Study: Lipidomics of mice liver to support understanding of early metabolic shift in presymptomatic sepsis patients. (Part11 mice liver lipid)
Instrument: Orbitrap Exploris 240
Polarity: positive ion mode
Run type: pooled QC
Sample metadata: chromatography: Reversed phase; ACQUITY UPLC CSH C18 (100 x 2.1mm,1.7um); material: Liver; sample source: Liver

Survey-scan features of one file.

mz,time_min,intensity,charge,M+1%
743.195,4.76,2.5e6,1,75
670.468,4.79,4.1e6,1,43
726.530,4.80,5.0e6,1,49
762.180,4.91,8.5e6,1,71
878.569,5.02,3.2e6,1,59
780.554,5.27,4.4e6,1,46
762.180,5.29,6.4e6,1,69
790.211,5.29,3.6e6,1,67
701.559,5.31,4.7e7,1,45
723.541,5.31,2.9e6,1,46
804.553,5.34,6.2e6,1,50
808.512,5.34,2.1e6,1,51
854.569,5.36,1.3e7,1,56
670.242,5.41,2.3e7,1,60
814.574,5.42,4.3e6,1,51
864.590,5.55,2.6e6,1,60
830.569,5.67,9.3e7,1,54
852.552,5.67,4.1e6,1,55
784.513,5.70,6.7e6,1,51
780.554,5.72,5.6e6,1,48
762.507,5.72,3.4e6,1,39
730.538,5.73,3.4e6,1,47
686.182,5.74,1.5e7,1,66
804.553,5.78,6.6e6,1,52
689.559,5.85,3.1e6,1,44
626.216,5.87,8.4e6,1,60
792.553,5.91,3.1e6,1,47
756.554,5.98,1.3e7,1,46
764.559,6.02,6.1e7,1,51
786.541,6.03,3.2e6,1,47
788.522,6.07,1.4e7,1,55
856.585,6.07,2.4e6,1,60
806.569,6.08,1.2e8,1,52
780.554,6.08,2.0e7,1,49
828.551,6.08,6.4e6,1,51
738.507,6.13,6.4e6,1,50
878.282,6.14,1.8e7,1,80
871.180,6.14,2.8e6,1,64
850.251,6.15,2.4e8,1,79
202.078,6.15,7.2e6,1,13
